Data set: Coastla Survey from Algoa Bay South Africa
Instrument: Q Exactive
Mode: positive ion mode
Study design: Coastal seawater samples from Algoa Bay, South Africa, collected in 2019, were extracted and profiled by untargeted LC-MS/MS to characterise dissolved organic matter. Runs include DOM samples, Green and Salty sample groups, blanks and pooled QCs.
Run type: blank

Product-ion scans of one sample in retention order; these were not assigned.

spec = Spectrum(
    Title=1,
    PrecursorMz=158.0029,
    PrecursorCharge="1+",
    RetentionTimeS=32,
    mass=np.array([78.9976, 97.0080, 106.9922, 125.0026, 158.0027]),
    intensity=np.array([22, 56, 94, 100, 3])
)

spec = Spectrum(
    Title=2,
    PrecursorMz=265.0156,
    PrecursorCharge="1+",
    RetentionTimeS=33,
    mass=np.array([80.9484, 82.9455, 90.9772, 190.9889, 192.9776, 196.9416, 196.9616, 200.9577, 200.9734, 204.9138, 205.1231, 218.9837, 242.0003, 247.1325]),
    intensity=np.array([39, 73, 19, 8, 4, 9, 27, 4, 17, 4, 3, 100, 7, 3])
)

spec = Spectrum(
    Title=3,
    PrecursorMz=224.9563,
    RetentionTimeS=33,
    mass=np.array([80.9483, 90.9771, 123.0814, 160.9285, 164.9204, 164.9964, 165.0914, 166.9165, 171.0163, 179.0599, 196.9624, 201.9625, 214.9728, 224.9568]),
    intensity=np.array([7, 100, 3, 5, 75, 4, 4, 11, 3, 12, 8, 5, 7, 5])
)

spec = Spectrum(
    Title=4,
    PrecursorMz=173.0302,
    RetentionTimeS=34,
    mass=np.array([80.9934, 86.0976, 90.9038, 97.0079, 99.0038, 100.1123, 104.0093, 122.0194, 128.1432, 131.9300, 132.0037, 149.9404, 150.0142, 156.1372]),
    intensity=np.array([3, 2, 6, 2, 14, 4, 3, 80, 3, 4, 38, 9, 100, 2])
)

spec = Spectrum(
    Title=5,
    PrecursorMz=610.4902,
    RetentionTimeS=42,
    mass=np.array([80.9484, 82.9454, 90.9774, 124.8974, 126.8953, 140.9035, 164.9203, 196.8651, 198.8627, 240.8148, 242.8119, 244.8098, 286.7628, 300.7706]),
    intensity=np.array([100, 36, 3, 25, 31, 4, 4, 4, 5, 4, 12, 5, 3, 4])
)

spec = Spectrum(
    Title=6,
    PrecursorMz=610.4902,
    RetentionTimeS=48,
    mass=np.array([80.9484, 82.9455, 124.8974, 126.8954, 138.9065, 196.8652, 198.8626, 240.8150, 242.8116, 244.8091, 286.7615, 300.7697, 344.7224, 346.7183]),
    intensity=np.array([100, 37, 19, 27, 4, 4, 4, 4, 11, 4, 4, 4, 3, 3])
)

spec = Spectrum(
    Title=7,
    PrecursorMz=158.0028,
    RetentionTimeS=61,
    mass=np.array([78.9976, 84.9602, 97.0080, 98.0604, 106.9922, 111.9685, 125.0026, 130.0079, 158.0028]),
    intensity=np.array([20, 5, 56, 2, 85, 3, 100, 2, 4])
)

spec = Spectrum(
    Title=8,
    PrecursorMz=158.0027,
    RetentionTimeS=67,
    mass=np.array([78.9976, 97.0079, 98.0604, 98.0967, 106.9922, 111.9686, 125.0025, 130.0079, 140.1070, 158.0030]),
    intensity=np.array([20, 54, 2, 2, 82, 3, 100, 2, 2, 2])
)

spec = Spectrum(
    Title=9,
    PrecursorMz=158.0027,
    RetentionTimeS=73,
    mass=np.array([78.9976, 97.0080, 98.0604, 98.0967, 106.9922, 111.9683, 112.0757, 125.0026, 140.1066, 158.0025]),
    intensity=np.array([20, 56, 2, 3, 82, 4, 2, 100, 2, 3])
)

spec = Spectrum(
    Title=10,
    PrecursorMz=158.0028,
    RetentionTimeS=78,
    mass=np.array([78.9975, 97.0080, 98.0604, 98.0967, 106.9922, 111.9685, 125.0026, 140.1068, 158.0027]),
    intensity=np.array([18, 53, 2, 3, 78, 5, 100, 2, 4])
)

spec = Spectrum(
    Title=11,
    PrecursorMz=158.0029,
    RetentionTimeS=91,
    mass=np.array([78.9976, 97.0080, 98.0605, 98.0969, 106.9923, 111.9686, 112.0759, 125.0027, 158.0030]),
    intensity=np.array([20, 60, 3, 2, 87, 7, 3, 100, 2])
)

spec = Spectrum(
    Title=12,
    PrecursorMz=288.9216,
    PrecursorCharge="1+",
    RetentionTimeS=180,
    mass=np.array([90.9771, 220.9344, 237.9077, 242.9072]),
    intensity=np.array([100, 37, 4, 2])
)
